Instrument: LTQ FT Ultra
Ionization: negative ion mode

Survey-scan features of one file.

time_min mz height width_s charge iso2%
12.61 327.134 2.1e3 12 - -
12.64 603.245 4.9e3 213 - -
12.64 691.262 3.4e3 84 - -
12.64 511.255 3.3e3 173 - -
12.64 689.245 2.8e3 21 - -
12.64 611.272 2.5e3 15 - -
12.67 589.230 6.1e3 179 - -
12.67 337.166 5.2e3 122 - -
12.67 385.187 3.2e3 24 - -
12.67 659.235 2.8e3 14 - -
12.70 487.162 5.5e3 180 - -
12.70 605.261 4.3e3 224 - -
12.70 415.141 3.8e3 93 - -
12.70 545.167 3.8e3 139 - -
12.70 643.241 2.4e3 9 - -
12.73 445.151 6.0e3 86 - -
12.73 501.177 5.5e3 172 - -
12.73 623.271 3.7e3 118 - -
12.73 606.228 3.2e3 18 - -
12.73 525.125 2.3e3 15 - -
12.73 213.250 2.1e3 20 - -
12.79 408.175 5.1e3 203 - -
12.79 693.241 2.6e3 62 - -
12.82 431.135 4.1e3 18 - -
12.82 550.238 3.7e3 147 - -
12.82 518.212 3.0e3 84 - -
12.82 512.222 2.7e3 72 - -
12.82 591.282 2.1e3 11 - -
12.86 375.145 5.4e3 221 - -
12.86 581.261 5.1e3 234 - -
12.86 561.161 3.5e3 22 - -
12.86 559.255 3.0e3 34 - -
12.86 649.287 2.9e3 81 - -
12.86 613.215 2.7e3 28 - -
12.86 490.217 2.6e3 11 - -
12.86 691.298 2.4e3 20 - -
12.86 401.125 2.1e3 13 - -
12.88 464.201 5.1e3 111 - -
12.88 406.159 4.0e3 123 - -
12.88 522.243 3.8e3 117 - -
12.88 466.217 3.6e3 134 - -
12.88 557.225 3.5e3 35 - -
12.88 566.233 3.5e3 97 - -
12.88 595.277 3.2e3 102 - -
12.88 637.287 2.6e3 29 - -
12.88 552.254 2.4e3 44 - -
12.92 392.144 4.0e3 78 - -
12.92 490.181 3.2e3 73 - -
12.92 470.175 3.1e3 58 - -
12.92 541.157 2.7e3 22 - -
12.92 351.182 2.4e3 16 - -
12.95 411.203 6.5e3 104 - -
12.95 467.229 6.2e3 231 - -
12.95 481.245 5.1e3 145 - -
12.95 190.973 4.1e3 26 - -
12.95 721.272 2.8e3 20 - -
12.95 647.199 2.6e3 11 - -
12.95 543.188 2.5e3 31 - -
12.95 703.262 2.5e3 31 - -
12.95 693.277 2.3e3 85 - -
12.95 667.262 2.3e3 20 - -
12.98 497.240 5.0e3 97 - -
12.98 323.150 3.8e3 105 - -
12.98 592.212 2.0e3 20 - -
13.01 665.224 4.4e3 9 - -
13.01 814.353 3.8e3 17 - -
13.01 682.440 3.7e3 7 - -
13.01 564.217 3.4e3 98 - -
13.01 471.167 3.0e3 29 - -
13.01 675.230 2.8e3 39 - -
13.01 413.109 2.7e3 13 - -
13.01 601.192 2.7e3 11 - -
13.01 554.196 2.4e3 17 - -
13.01 673.251 2.4e3 11 - -
13.01 531.152 2.2e3 13 - -
13.04 429.156 3.8e3 99 - -
13.04 631.277 3.5e3 156 - -
13.04 489.250 2.6e3 13 - -
13.04 633.292 2.5e3 26 - -
13.04 629.224 2.3e3 18 - -
13.07 647.272 4.0e3 107 - -
13.07 480.233 3.4e3 155 - -
13.07 485.182 2.7e3 68 - -
13.07 689.282 2.4e3 30 - -
13.10 677.282 3.0e3 54 - -
13.10 605.188 3.0e3 43 - -
13.10 731.293 2.9e3 22 - -
13.10 679.298 2.2e3 15 - -
13.10 364.149 2.2e3 7 - -
13.10 566.197 1.9e3 45 - -
13.13 403.140 6.0e3 61 - -
13.13 631.240 3.7e3 124 - -
13.13 578.233 3.3e3 63 - -
13.13 420.139 2.7e3 32 - -
13.13 429.192 2.3e3 30 - -
13.13 459.131 2.3e3 24 - -
13.13 373.130 1.9e3 22 - -
13.16 351.109 2.9e3 11 - -
13.16 527.250 2.2e3 30 - -
13.19 645.256 3.2e3 56 - -
